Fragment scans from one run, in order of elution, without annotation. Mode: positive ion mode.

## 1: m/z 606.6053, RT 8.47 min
236.236 | 9
237.240 | 11
251.256 | 8
252.268 | 19
253.271 | 17
254.274 | 7
264.268 | 153
265.271 | 227
266.275 | 94
282.279 | 23
283.282 | 32
284.285 | 14
576.598 | 18
588.599 | 77
606.607 | 999

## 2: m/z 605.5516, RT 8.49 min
224.236 | 35
236.236 | 374
237.240 | 232
250.252 | 64
251.256 | 47
252.267 | 103
253.272 | 73
254.246 | 56
264.268 | 999
265.271 | 870
282.278 | 162
283.283 | 112
575.594 | 106
587.596 | 408
603.644 | 33
603.664 | 38
605.545 | 37

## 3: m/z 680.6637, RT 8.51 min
59.062 | 151
381.311 | 38
383.317 | 44
407.314 | 103
439.205 | 51
495.267 | 239
511.248 | 37
551.327 | 234
568.304 | 39
575.505 | 174
604.603 | 32
607.388 | 449
663.453 | 905
670.613 | 272
680.666 | 999

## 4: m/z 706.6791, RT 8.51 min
59.062 | 170
184.071 | 101
185.075 | 26
255.231 | 15
264.267 | 21
337.223 | 6
629.528 | 95
630.614 | 86
646.550 | 32
647.548 | 113
688.610 | 17
688.684 | 17
689.602 | 25
706.678 | 999

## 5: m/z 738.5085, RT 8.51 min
148.112 | 6
165.091 | 151
310.141 | 113
369.354 | 9
429.372 | 17
607.578 | 6
706.628 | 6
738.506 | 999

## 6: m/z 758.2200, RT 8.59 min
147.065 | 18
184.073 | 575
221.083 | 38
281.051 | 136
299.062 | 45
341.018 | 68
355.070 | 78
359.029 | 18
415.035 | 50
429.090 | 88
503.108 | 152
758.221 | 999

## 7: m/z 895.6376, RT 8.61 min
184.073 | 61
654.616 | 47
776.595 | 21
778.610 | 133
810.603 | 23
810.657 | 14
835.674 | 19
837.681 | 395
878.699 | 40
895.641 | 999

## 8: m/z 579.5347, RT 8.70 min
57.072 | 29
71.085 | 31
301.139 | 936
302.149 | 31
579.532 | 999

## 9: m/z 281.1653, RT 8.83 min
121.028 | 83
123.033 | 44
149.023 | 678
150.026 | 808
151.028 | 999
160.994 | 39
205.085 | 69
206.087 | 66
207.090 | 135
281.162 | 84

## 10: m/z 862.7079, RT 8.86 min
184.069 | 7
575.505 | 8
621.484 | 12
721.484 | 10
721.655 | 45
745.486 | 5
780.554 | 18
802.531 | 7
802.581 | 6
802.657 | 5
803.614 | 16
804.546 | 46
823.668 | 5
827.716 | 18
845.737 | 17
859.939 | 13
862.709 | 999

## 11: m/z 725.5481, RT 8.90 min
67.054 | 8
74.096 | 7
311.163 | 16
341.217 | 8
357.202 | 13
432.351 | 64
433.357 | 10
451.358 | 29
492.342 | 5
502.490 | 5
542.492 | 141
599.440 | 11
632.625 | 17
634.641 | 43
652.648 | 23
665.455 | 21
666.485 | 119
678.477 | 18
707.531 | 27
708.541 | 12
725.553 | 999

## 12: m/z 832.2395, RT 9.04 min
184.072 | 103
185.076 | 31
221.082 | 45
266.999 | 9
281.050 | 78
299.059 | 19
341.020 | 27
355.069 | 255
359.030 | 9
415.035 | 25
429.086 | 23
489.050 | 15
503.103 | 30
577.127 | 19
627.528 | 11
649.517 | 149
772.530 | 17
772.611 | 36
773.510 | 146
773.573 | 14
829.936 | 10
832.238 | 999

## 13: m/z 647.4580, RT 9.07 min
252.267 | 18
253.271 | 11
264.268 | 248
265.271 | 181
266.280 | 9
278.285 | 77
279.287 | 69
282.278 | 48
283.282 | 26
292.300 | 34
293.302 | 38
296.293 | 11
297.297 | 11
347.175 | 19
382.408 | 10
383.412 | 9
441.291 | 38
535.318 | 8
591.390 | 14
617.643 | 19
629.641 | 126
647.458 | 999

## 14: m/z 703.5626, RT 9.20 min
184.073 | 70
247.130 | 21
317.208 | 14
319.223 | 9
335.219 | 45
343.260 | 6
563.446 | 6
574.475 | 5
585.460 | 7
587.483 | 6
603.476 | 9
614.467 | 26
615.473 | 130
632.479 | 22
680.622 | 70
685.554 | 75
686.554 | 13
701.288 | 9
703.565 | 999

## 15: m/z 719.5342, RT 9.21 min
184.073 | 57
185.077 | 13
186.075 | 10
257.204 | 7
281.288 | 23
308.290 | 8
309.304 | 9
519.436 | 18
630.264 | 17
631.448 | 36
641.626 | 11
641.641 | 22
659.636 | 11
669.605 | 9
684.632 | 39
687.662 | 11
701.616 | 9
701.690 | 37
702.524 | 24
702.591 | 16
702.619 | 20
719.541 | 999

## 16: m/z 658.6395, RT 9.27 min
360.352 | 181
640.628 | 999
658.646 | 634

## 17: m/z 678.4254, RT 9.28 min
264.268 | 91
292.299 | 98
361.356 | 48
362.357 | 65
641.629 | 60
642.649 | 103
643.637 | 999
660.663 | 446
664.649 | 167

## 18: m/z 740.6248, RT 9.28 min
80.948 | 27
82.945 | 55
180.077 | 23
360.349 | 15
400.337 | 19
460.352 | 46
557.504 | 57
582.460 | 19
599.506 | 26
680.620 | 485
681.490 | 69
681.616 | 28
682.622 | 145
696.591 | 21
722.625 | 21
722.696 | 97
738.210 | 36
740.626 | 999

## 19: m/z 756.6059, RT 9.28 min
184.071 | 24
337.241 | 170
355.252 | 85
397.291 | 21
416.307 | 10
636.533 | 13
696.586 | 322
756.607 | 999

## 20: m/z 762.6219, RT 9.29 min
184.072 | 93
463.376 | 52
465.393 | 116
467.407 | 32
491.409 | 50
517.424 | 37
519.439 | 44
545.454 | 69
547.471 | 33
573.486 | 45
601.519 | 49
680.619 | 721
702.602 | 36
745.631 | 30
762.626 | 999

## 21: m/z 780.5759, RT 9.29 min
146.981 | 123
184.073 | 176
478.328 | 46
482.284 | 80
575.504 | 193
597.483 | 708
640.631 | 150
680.620 | 39
720.534 | 41
721.475 | 999
745.622 | 236
763.637 | 50
778.041 | 51

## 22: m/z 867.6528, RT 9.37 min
184.071 | 7
563.403 | 8
575.504 | 7
611.456 | 9
645.496 | 7
723.486 | 6
750.521 | 6
750.577 | 14
782.569 | 44
790.566 | 6
807.576 | 14
807.634 | 5
808.651 | 20
809.583 | 17
809.649 | 34
843.648 | 12
864.853 | 6
867.647 | 999

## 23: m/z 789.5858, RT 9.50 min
184.073 | 999
185.075 | 227
467.407 | 182
468.415 | 296
490.399 | 100
493.426 | 160
496.443 | 105
516.417 | 128
520.439 | 98
522.460 | 216
544.446 | 171
547.461 | 113
548.469 | 103
571.474 | 136
572.478 | 196
574.490 | 180
576.507 | 334
577.516 | 105
578.525 | 213
602.519 | 94
771.748 | 94
772.653 | 144

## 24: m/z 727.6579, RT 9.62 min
88.111 | 11
184.071 | 119
369.351 | 90
439.378 | 49
440.382 | 172
453.389 | 187
454.397 | 250
468.413 | 229
482.427 | 322
510.456 | 363
667.499 | 61
709.588 | 31
709.648 | 94
727.664 | 999

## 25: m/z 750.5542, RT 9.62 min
57.075 | 5
88.113 | 162
361.267 | 17
451.414 | 15
481.301 | 12
549.511 | 17
655.665 | 9
701.653 | 19
715.591 | 24
715.660 | 44
715.700 | 15
733.580 | 34
750.557 | 999

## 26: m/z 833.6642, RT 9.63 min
184.073 | 61
185.076 | 7
553.425 | 6
579.441 | 6
650.518 | 28
650.577 | 20
773.526 | 7
774.509 | 24
774.576 | 50
804.640 | 6
815.709 | 13
831.025 | 11
833.659 | 999

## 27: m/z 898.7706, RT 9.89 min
184.071 | 11
575.492 | 19
576.495 | 9
577.503 | 13
596.477 | 7
597.475 | 15
598.485 | 22
599.494 | 30
600.500 | 48
601.507 | 55
602.513 | 38
603.516 | 30
604.530 | 9
617.451 | 8
625.506 | 11
835.670 | 9
863.724 | 8
881.738 | 77
898.760 | 999

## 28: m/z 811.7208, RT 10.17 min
184.073 | 116
185.075 | 12
313.272 | 7
481.434 | 5
499.454 | 24
501.471 | 6
509.469 | 6
511.465 | 7
527.477 | 14
538.490 | 6
555.479 | 5
566.510 | 10
793.696 | 5
811.716 | 999

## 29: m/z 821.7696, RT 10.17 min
263.236 | 30
313.273 | 32
519.437 | 34
520.444 | 46
521.455 | 242
522.459 | 445
523.470 | 490
524.474 | 798
547.470 | 463
548.474 | 999
549.486 | 221
550.490 | 457
551.501 | 37
552.505 | 78
575.501 | 284
576.506 | 832
577.519 | 115
578.521 | 291
603.533 | 58
604.536 | 158
804.714 | 62

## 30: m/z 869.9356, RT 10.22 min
261.218 | 77
264.266 | 40
265.272 | 32
313.272 | 73
499.435 | 31
525.463 | 170
543.475 | 131
549.485 | 46
563.489 | 44
573.482 | 103
575.505 | 112
577.516 | 144
597.480 | 93
599.501 | 492
603.530 | 58
617.509 | 40
743.655 | 38
837.726 | 112
852.710 | 35
855.734 | 999

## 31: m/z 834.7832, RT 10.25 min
263.236 | 37
535.471 | 496
537.488 | 998
547.472 | 149
549.487 | 300
561.487 | 999
563.503 | 446
575.503 | 976
577.517 | 168
589.519 | 233
817.727 | 52

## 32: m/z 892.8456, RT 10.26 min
88.113 | 18
262.253 | 121
264.269 | 53
577.519 | 49
612.504 | 15
612.606 | 211
622.492 | 11
624.500 | 10
874.864 | 14
878.730 | 104
889.867 | 11
892.844 | 999

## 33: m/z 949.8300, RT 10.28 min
265.253 | 41
311.236 | 57
339.290 | 118
340.293 | 53
575.505 | 54
576.507 | 57
599.505 | 70
601.519 | 429
602.523 | 639
603.535 | 661
604.538 | 999
625.519 | 106
626.523 | 183
627.534 | 145
628.538 | 290
649.519 | 262
650.523 | 618
651.534 | 78
652.538 | 172
676.539 | 81
932.779 | 535
946.746 | 44

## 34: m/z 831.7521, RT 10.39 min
184.071 | 11
263.234 | 10
313.272 | 31
389.384 | 8
501.463 | 13
529.503 | 7
549.484 | 117
551.502 | 111
575.501 | 205
577.518 | 58
603.534 | 22
813.733 | 69
829.062 | 9
831.741 | 999

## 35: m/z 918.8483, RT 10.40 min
264.267 | 35
612.885 | 73
613.892 | 875
614.623 | 38
614.895 | 999
615.898 | 71
918.862 | 256

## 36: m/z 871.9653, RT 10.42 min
261.220 | 88
263.239 | 65
264.266 | 84
265.271 | 69
313.273 | 87
527.485 | 325
545.491 | 216
549.489 | 66
551.506 | 142
573.490 | 289
574.491 | 68
575.504 | 887
577.519 | 423
589.517 | 80
598.485 | 123
599.503 | 703
601.520 | 585
614.621 | 68
615.617 | 76
839.746 | 215
855.741 | 242
857.763 | 999

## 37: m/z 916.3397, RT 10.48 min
610.871 | 43
611.878 | 455
612.885 | 414
613.891 | 154
614.894 | 18
623.502 | 15
905.756 | 92
916.341 | 999

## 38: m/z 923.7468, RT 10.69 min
577.517 | 13
578.519 | 16
602.527 | 10
603.530 | 12
619.571 | 11
623.505 | 10
625.516 | 21
627.530 | 9
907.773 | 193
920.818 | 11
920.880 | 9
923.756 | 999

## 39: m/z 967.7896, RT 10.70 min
319.193 | 115
337.205 | 36
369.350 | 50
577.515 | 14
591.534 | 10
592.532 | 21
599.431 | 113
603.543 | 20
605.552 | 32
627.534 | 45
629.553 | 49
631.569 | 25
646.580 | 15
655.564 | 12
680.562 | 15
882.753 | 13
882.778 | 9
907.778 | 19
909.782 | 15
949.898 | 12
950.815 | 26
967.775 | 999

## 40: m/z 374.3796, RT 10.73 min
80.947 | 49
88.114 | 102
122.091 | 240
135.005 | 126
150.138 | 999
159.115 | 137
185.119 | 222
245.885 | 85
255.046 | 347
255.233 | 695
256.961 | 174
272.943 | 359
287.891 | 277
297.240 | 281
304.239 | 190
326.344 | 98
334.167 | 298
357.939 | 103

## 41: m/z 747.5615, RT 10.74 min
135.115 | 11
147.115 | 14
161.132 | 17
175.147 | 13
184.072 | 14
215.178 | 12
219.210 | 14
243.212 | 14
257.226 | 17
259.244 | 13
319.194 | 244
337.205 | 69
369.351 | 315
379.213 | 147
379.281 | 110
745.221 | 11
747.559 | 999

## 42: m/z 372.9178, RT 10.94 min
82.075 | 472
96.089 | 680
111.111 | 585
121.089 | 496
122.103 | 444
123.111 | 578
135.108 | 645
148.121 | 929
149.120 | 999
161.132 | 617
162.134 | 619
163.139 | 684
175.139 | 708
177.153 | 891
178.156 | 543
220.212 | 721
245.219 | 544
246.219 | 926
248.240 | 875
249.239 | 548
277.274 | 462
291.293 | 948

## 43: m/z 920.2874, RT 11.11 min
549.486 | 6
577.515 | 13
591.533 | 6
605.551 | 11
610.873 | 5
611.878 | 6
612.886 | 5
613.891 | 41
614.895 | 99
615.897 | 142
616.900 | 6
619.566 | 22
621.582 | 31
632.856 | 6
633.579 | 9
647.596 | 19
649.612 | 6
917.335 | 9
920.290 | 999

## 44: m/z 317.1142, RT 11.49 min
89.118 | 17
98.975 | 36
101.063 | 14
109.099 | 14
136.986 | 21
145.101 | 22
177.125 | 18
183.008 | 18
187.149 | 12
196.919 | 26
197.044 | 26
198.996 | 13
256.964 | 367
257.000 | 29
257.158 | 64
257.246 | 38
264.238 | 15
274.975 | 140
299.157 | 24
300.266 | 32
317.114 | 999

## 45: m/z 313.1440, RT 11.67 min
91.054 | 840
105.028 | 53
149.022 | 999
205.085 | 213
210.929 | 71
226.987 | 53
253.217 | 45
269.034 | 39
313.143 | 107

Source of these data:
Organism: Homo sapiens
Study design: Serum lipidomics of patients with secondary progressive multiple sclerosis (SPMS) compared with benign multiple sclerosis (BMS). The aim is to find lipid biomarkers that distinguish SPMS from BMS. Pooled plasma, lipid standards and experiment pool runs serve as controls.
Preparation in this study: Serum lipid extraction.
Material: serum
Clinical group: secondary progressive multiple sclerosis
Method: LC-QTOF positive mode
Data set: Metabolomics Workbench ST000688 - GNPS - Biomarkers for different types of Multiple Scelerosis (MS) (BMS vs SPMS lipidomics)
